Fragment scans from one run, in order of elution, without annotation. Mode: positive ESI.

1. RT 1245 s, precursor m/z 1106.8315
BEGIN PEAKS
  1106.832	100
  1105.834	16
  1107.235	1
  1106.342	1
  1106.236	1
  1106.452	1
  1106.126	1
END PEAKS

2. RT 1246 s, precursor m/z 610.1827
BEGIN PEAKS
  355.069	100
  221.084	33
  281.051	24
  266.999	17
  400.984	16
  285.009	14
  149.045	10
  415.036	10
  299.061	9
  147.065	8
  239.094	6
  326.965	4
  418.995	3
  344.976	2
  489.054	2
  225.043	1
  207.032	1
  341.018	1
END PEAKS

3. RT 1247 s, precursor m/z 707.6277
BEGIN PEAKS
  366.314	100
  425.398	20
  367.297	14
  552.585	8
  689.672	8
  184.034	7
  566.574	6
  338.273	5
  648.674	5
  426.403	5
  384.286	5
  688.787	3
END PEAKS

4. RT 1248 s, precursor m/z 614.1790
BEGIN PEAKS
  357.067	100
  359.065	60
  358.067	47
  223.080	28
  356.070	26
  221.084	24
  283.048	22
  355.069	19
  268.996	15
  404.979	15
  287.006	14
  402.981	12
  149.045	12
  222.084	11
  281.050	10
  403.981	10
  419.031	10
  282.051	9
  147.065	9
  301.058	9
  417.033	7
  266.998	7
  285.045	7
  285.009	7
  151.041	7
  284.047	6
  224.081	6
  149.062	6
END PEAKS

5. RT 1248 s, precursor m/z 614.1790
BEGIN PEAKS
  357.052	100
  359.049	70
  358.065	51
  356.053	27
  355.074	20
  581.146	13
  597.246	7
  283.026	6
  373.104	5
  375.060	4
  223.024	4
  374.065	3
  285.002	3
  221.043	3
  596.524	3
  268.971	2
  284.039	2
  281.035	2
  418.033	2
  372.176	2
  222.025	1
  493.148	1
  595.521	1
  282.022	1
  224.127	1
  417.123	1
  580.201	1
  271.013	1
END PEAKS

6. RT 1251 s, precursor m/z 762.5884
BEGIN PEAKS
  184.009	100
  185.025	22
  500.403	10
  498.423	8
  186.018	7
  744.685	6
  482.503	3
  480.332	3
  743.683	1
  524.445	1
  607.595	1
END PEAKS

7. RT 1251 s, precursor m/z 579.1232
BEGIN PEAKS
  560.543	100
  561.597	54
  357.023	34
  416.962	32
  221.058	30
  223.037	19
  355.013	19
  491.096	17
  355.986	17
  283.095	13
  280.916	10
  327.362	9
  222.030	8
  414.955	7
  341.279	7
  265.211	7
  315.052	6
  324.337	6
  323.112	5
  282.013	5
  523.450	5
  415.946	4
  308.298	4
  542.580	4
  551.652	4
  278.292	4
  251.211	4
  342.745	4
END PEAKS

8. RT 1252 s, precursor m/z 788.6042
BEGIN PEAKS
  184.032	100
  185.003	25
  186.024	10
  770.890	10
  523.572	2
  506.512	1
END PEAKS

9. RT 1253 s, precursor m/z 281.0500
BEGIN PEAKS
  263.155	100
  264.193	88
  246.227	32
  245.230	19
  155.007	17
  208.198	13
  221.127	10
  196.131	8
  170.937	8
  201.169	8
  149.124	6
  131.165	6
  249.039	5
  179.144	3
END PEAKS

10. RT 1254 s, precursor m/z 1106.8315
BEGIN PEAKS
  1106.915	100
  1105.984	24
END PEAKS

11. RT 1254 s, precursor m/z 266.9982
BEGIN PEAKS
  266.998	100
  250.967	12
END PEAKS

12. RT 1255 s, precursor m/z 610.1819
BEGIN PEAKS
  355.069	100
  221.084	34
  281.050	23
  266.999	18
  400.984	15
  285.009	14
  415.036	10
  149.045	10
  299.061	9
  147.065	7
  239.094	6
  326.965	4
  418.994	3
  344.976	2
  489.054	2
  207.032	1
  341.017	1
  225.042	1
  339.037	1
END PEAKS

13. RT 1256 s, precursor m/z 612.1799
BEGIN PEAKS
  357.067	100
  355.069	66
  356.070	38
  221.084	38
  402.982	20
  281.050	20
  283.047	17
  223.080	16
  266.998	15
  285.009	13
  149.045	13
  268.996	12
  147.065	12
  417.034	11
  222.084	11
  287.006	10
  282.051	9
  299.061	7
  239.094	7
  267.999	7
  301.058	6
  400.982	6
  286.009	6
  401.984	5
  151.041	4
  415.036	4
  420.991	3
  416.035	3
END PEAKS

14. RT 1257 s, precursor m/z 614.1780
BEGIN PEAKS
  357.067	100
  359.065	67
  358.067	48
  356.069	28
  221.084	28
  223.080	26
  283.047	24
  355.069	20
  268.995	17
  287.006	16
  222.084	14
  149.045	14
  404.979	13
  402.981	12
  419.032	11
  147.065	10
  403.981	9
  281.050	9
  417.035	9
  285.008	8
  301.059	8
  151.041	7
  285.045	7
  282.051	7
  266.999	7
  267.998	6
  286.009	6
  418.034	6
END PEAKS

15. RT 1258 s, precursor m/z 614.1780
BEGIN PEAKS
  357.075	100
  359.072	59
  358.072	51
  356.087	27
  355.084	19
  581.223	10
  373.077	7
  597.163	6
  283.066	5
  223.046	4
  375.145	4
  493.075	3
  374.160	3
  269.073	3
  221.181	3
  371.986	2
  596.304	2
  285.072	2
  222.097	2
  580.588	2
  282.107	1
  281.097	1
  418.158	1
  284.075	1
  301.056	1
  417.142	1
  360.084	1
END PEAKS

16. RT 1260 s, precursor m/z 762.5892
BEGIN PEAKS
  184.076	100
  185.022	23
  186.007	8
  744.702	6
  502.541	5
  500.445	3
  498.364	3
  478.482	3
  496.507	2
  600.634	2
  484.495	2
  582.620	2
  480.446	1
  743.761	1
END PEAKS

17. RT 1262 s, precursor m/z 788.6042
BEGIN PEAKS
  184.019	100
  184.992	33
  185.996	13
  770.752	4
  523.398	1
  524.543	1
  506.416	1
END PEAKS

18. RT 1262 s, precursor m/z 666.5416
BEGIN PEAKS
  648.650	100
  593.508	97
  647.687	33
  351.313	21
  352.300	10
  369.335	9
  630.611	5
  649.384	5
  365.306	4
  370.312	4
  269.215	4
  391.379	3
  383.364	3
  333.297	2
  495.582	2
  401.382	2
  392.337	2
  384.444	1
  438.294	1
  366.322	1
  409.429	1
  513.576	1
  285.228	1
END PEAKS

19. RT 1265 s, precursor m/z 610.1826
BEGIN PEAKS
  355.069	100
  221.084	34
  281.051	23
  266.999	17
  400.984	15
  285.009	13
  149.045	11
  299.061	10
  415.036	9
  147.065	8
  239.094	6
  326.965	4
  418.995	3
  344.976	2
  489.054	2
  225.042	1
  207.032	1
  341.019	1
  339.038	1
END PEAKS

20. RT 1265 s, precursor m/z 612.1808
BEGIN PEAKS
  357.067	100
  355.069	62
  356.070	40
  221.084	37
  402.982	21
  281.050	21
  283.048	17
  266.998	15
  223.080	14
  285.009	13
  149.045	12
  417.034	12
  147.065	11
  268.996	11
  222.084	10
  282.050	9
  287.006	9
  267.998	8
  299.061	7
  301.058	7
  400.983	6
  286.009	6
  239.094	6
  401.984	5
  420.991	4
  415.036	4
  241.091	4
  151.041	4
END PEAKS

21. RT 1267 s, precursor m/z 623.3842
BEGIN PEAKS
  567.300	100
  511.260	13
  606.604	12
  605.622	4
  568.030	3
END PEAKS

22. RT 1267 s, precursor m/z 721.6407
BEGIN PEAKS
  380.367	100
  184.054	25
  439.473	22
  352.341	8
  381.375	7
  398.424	6
  703.739	5
  566.613	5
  662.628	5
  366.362	4
  702.725	2
  440.455	2
  185.074	2
  565.595	2
  411.422	2
END PEAKS

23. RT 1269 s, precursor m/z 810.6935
BEGIN PEAKS
  810.695	100
  184.073	16
END PEAKS

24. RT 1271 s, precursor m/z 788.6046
BEGIN PEAKS
  183.988	100
  184.979	26
  186.045	10
  770.759	9
  564.475	5
  663.706	3
  421.310	2
  546.485	2
  524.453	2
  523.358	1
END PEAKS

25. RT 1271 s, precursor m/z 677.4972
BEGIN PEAKS
  150.965	100
  659.640	14
  658.683	9
  536.646	4
  633.561	2
  634.559	2
  423.365	1
  641.630	1
  411.336	1
  379.406	1
END PEAKS

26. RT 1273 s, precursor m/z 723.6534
BEGIN PEAKS
  381.452	100
  439.510	16
  382.439	7
  663.817	6
  399.479	6
  398.483	6
  411.499	4
END PEAKS

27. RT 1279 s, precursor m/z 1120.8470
BEGIN PEAKS
  1120.846	100
  143.070	2
END PEAKS

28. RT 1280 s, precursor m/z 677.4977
BEGIN PEAKS
  151.025	100
  659.635	48
  658.693	25
  379.453	8
  397.452	4
  649.634	4
  536.582	3
  641.733	3
  660.736	3
  621.263	3
  421.514	2
  633.595	2
  350.407	2
  640.684	2
  351.326	2
  535.542	1
  395.455	1
  336.291	1
  631.577	1
  591.461	1
  411.373	1
  452.394	1
  275.253	1
  648.271	1
  409.303	1
  403.411	1
  642.779	1
  337.409	1
END PEAKS

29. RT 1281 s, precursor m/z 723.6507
BEGIN PEAKS
  723.650	100
  381.319	35
  380.315	27
  440.392	9
  116.070	9
  382.321	7
  439.389	6
  441.395	2
  399.329	2
  265.252	2
  398.325	1
  379.303	1
  117.074	1
  266.256	1
  367.303	1
  378.299	1
  411.357	1
  129.102	1
END PEAKS

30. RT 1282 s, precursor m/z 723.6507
BEGIN PEAKS
  381.407	100
  380.408	80
  440.494	25
  439.518	14
  382.419	13
  663.752	9
  399.419	6
  398.415	6
  705.779	4
END PEAKS

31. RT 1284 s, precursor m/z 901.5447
BEGIN PEAKS
  883.561	100
  605.270	59
  623.296	31
  873.630	16
  884.773	4
  882.084	2
  865.664	1
  855.697	1
END PEAKS

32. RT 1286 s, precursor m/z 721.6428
BEGIN PEAKS
  380.354	100
  439.442	22
  381.318	16
  566.617	8
  398.350	7
  184.053	6
  378.343	5
  703.777	5
  440.452	4
  662.704	4
  366.352	4
  580.672	2
  334.362	2
END PEAKS

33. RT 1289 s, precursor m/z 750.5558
BEGIN PEAKS
  184.073	100
  498.375	76
  551.329	61
  495.265	45
  500.396	39
  488.391	32
  486.376	31
  607.391	31
  185.078	15
  608.381	15
  658.261	13
  361.306	13
  236.148	12
  471.566	12
  301.235	11
  593.103	10
  665.682	10
  174.982	10
  271.326	10
  315.669	10
  259.003	9
  404.001	9
  97.102	9
END PEAKS

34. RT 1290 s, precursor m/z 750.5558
BEGIN PEAKS
  663.459	100
  498.404	31
  732.587	30
  500.496	15
  486.493	14
  470.502	10
  480.448	9
  609.668	6
  184.144	6
  733.392	5
  482.542	5
  607.499	5
  364.379	4
  387.374	4
  488.549	4
  714.676	4
  185.043	3
  494.361	2
  489.414	2
  662.244	2
  597.711	2
  664.361	2
  697.617	2
  554.558	2
  722.578	2
  481.529	2
  508.745	1
  450.699	1
END PEAKS

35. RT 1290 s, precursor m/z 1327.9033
BEGIN PEAKS
  664.497	100
  663.481	65
  665.514	61
  608.397	35
  552.331	29
  496.331	27
  607.395	26
  551.458	25
  495.322	23
  609.483	15
  553.355	10
  497.297	10
  440.191	7
  439.268	5
  1292.143	2
  383.107	2
  1287.670	1
  1230.160	1
END PEAKS

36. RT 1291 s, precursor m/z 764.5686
BEGIN PEAKS
  184.073	100
  185.077	24
  102.127	19
  186.077	9
  551.305	2
  124.999	2
  500.393	1
END PEAKS

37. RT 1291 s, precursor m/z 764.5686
BEGIN PEAKS
  183.993	100
  185.051	23
  746.816	14
  609.742	9
  185.985	9
  500.511	8
  747.692	3
  499.508	3
  623.552	3
  562.681	3
  486.468	2
  663.518	2
  512.603	2
  665.890	2
  466.480	2
  745.633	2
  482.399	2
  493.437	2
  326.317	1
  514.511	1
  491.443	1
  664.646	1
  290.177	1
  732.689	1
  390.447	1
  338.389	1
  516.461	1
  586.649	1
END PEAKS

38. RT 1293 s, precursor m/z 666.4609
BEGIN PEAKS
  497.271	100
  498.274	97
  554.337	85
  553.334	49
  496.270	30
  610.399	27
  441.209	14
  648.590	11
  552.332	9
  609.395	8
  442.211	8
  440.207	6
  495.262	5
  278.247	5
  261.221	4
  260.236	3
  296.258	3
  666.456	3
  439.196	2
  608.383	2
  612.569	2
  370.370	1
  445.257	1
  396.806	1
  239.070	1
  413.890	1
  131.838	1
  437.141	1
END PEAKS

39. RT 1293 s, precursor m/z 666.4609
BEGIN PEAKS
  610.412	100
  609.496	31
  554.371	13
  648.681	12
  553.424	8
  608.562	3
  552.281	2
  611.425	1
END PEAKS

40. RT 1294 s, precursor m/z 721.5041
BEGIN PEAKS
  380.315	100
  184.073	76
  495.233	40
  439.389	24
  551.295	20
  116.070	19
  552.304	19
  566.523	16
  496.242	13
  607.362	11
  382.941	10
  609.406	9
  263.172	8
  177.222	8
  218.882	8
  259.172	8
  327.055	7
  654.604	7
  106.031	7
  287.886	7
  614.031	7
  146.118	7
END PEAKS

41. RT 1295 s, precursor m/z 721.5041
BEGIN PEAKS
  380.257	100
  566.541	63
  703.669	24
  439.292	22
  184.099	17
  381.322	15
  440.378	11
  398.287	10
  565.479	8
  580.728	7
  366.369	7
  702.866	7
  704.375	6
  465.072	5
  684.585	5
  653.466	4
  406.487	4
  350.321	4
  569.463	3
  191.101	3
  378.113	3
  319.333	3
  662.777	3
  395.420	3
  420.511	3
  322.206	3
  677.597	3
  619.398	2
END PEAKS

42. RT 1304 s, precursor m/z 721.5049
BEGIN PEAKS
  566.546	100
  380.342	67
  703.737	58
  580.601	38
  565.553	36
  702.732	29
  184.072	19
  439.506	17
  685.654	12
  567.278	9
  704.718	9
  381.407	9
  552.713	9
  378.406	7
  549.700	6
  661.256	6
  366.318	6
  579.627	5
  619.458	5
  243.296	5
  663.740	5
  352.274	4
  334.380	4
  653.544	4
  356.346	3
  423.436	3
  662.605	3
  322.204	3
END PEAKS

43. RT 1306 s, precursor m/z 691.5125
BEGIN PEAKS
  151.014	100
  550.574	43
  673.639	24
  523.452	20
  150.013	12
  672.745	9
  164.025	4
  549.618	4
  655.655	2
  674.592	2
  377.363	1
  541.576	1
  648.606	1
  435.474	1
  659.530	1
END PEAKS

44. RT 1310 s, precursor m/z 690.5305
BEGIN PEAKS
  164.013	100
  549.553	11
  672.683	5
  164.892	2
  671.832	2
  150.102	2
  162.067	1
  654.724	1
END PEAKS

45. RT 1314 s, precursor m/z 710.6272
BEGIN PEAKS
  488.466	100
  692.713	23
  486.508	16
  489.470	10
  691.824	5
  366.328	3
  440.418	2
  665.531	2
  674.694	2
  652.648	1
END PEAKS

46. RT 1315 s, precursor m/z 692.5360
BEGIN PEAKS
  692.535	100
  164.093	14
  165.097	4
END PEAKS

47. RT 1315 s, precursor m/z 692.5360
BEGIN PEAKS
  164.059	100
  165.030	33
  674.697	6
  383.275	2
  165.986	2
  456.362	1
  162.081	1
END PEAKS

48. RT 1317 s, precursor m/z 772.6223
BEGIN PEAKS
  617.581	100
  183.989	84
  754.673	7
  753.692	3
  618.293	3
  631.624	2
  603.593	1
  533.530	1
END PEAKS

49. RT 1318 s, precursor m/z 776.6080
BEGIN PEAKS
  184.037	100
  758.805	18
  185.027	16
  186.059	4
  757.850	4
  740.859	2
  498.347	1
  688.764	1
END PEAKS

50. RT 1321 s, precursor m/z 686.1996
BEGIN PEAKS
  343.015	100
  341.017	95
  221.084	60
  357.067	55
  342.017	54
  355.069	51
  431.086	40
  361.026	40
  359.028	39
  149.045	29
  356.070	28
  281.050	23
  225.043	23
  147.065	23
  360.028	21
  207.032	20
  429.088	19
  402.982	18
  223.079	18
  222.084	15
  430.089	14
  266.999	14
  283.048	14
  285.009	12
  400.984	10
  239.095	10
  477.002	9
  268.995	9
END PEAKS

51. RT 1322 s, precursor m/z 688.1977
BEGIN PEAKS
  343.015	100
  357.067	54
  345.013	43
  361.025	40
  344.015	39
  221.084	36
  342.017	35
  341.017	31
  223.080	29
  431.086	25
  149.045	25
  359.061	25
  433.084	23
  358.067	21
  147.065	19
  222.085	17
  283.048	16
  355.069	16
  362.027	16
  356.070	16
  363.023	15
  225.043	14
  432.087	14
  207.032	13
  360.028	12
  227.039	12
  402.981	11
  281.050	10
END PEAKS

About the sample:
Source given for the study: soil microbial community
Instrument: LTQ Orbitrap Velos Pro
This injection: material: arid grassland soil; treatment: rewetting with water to 19% gravimetric water; method: LC-MS/MS positive mode, reversed-phase lipidomics; time: 90 min after wet-up
Dataset: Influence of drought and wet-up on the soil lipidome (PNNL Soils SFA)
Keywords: soil lipidomics, drought, wet-up
Repository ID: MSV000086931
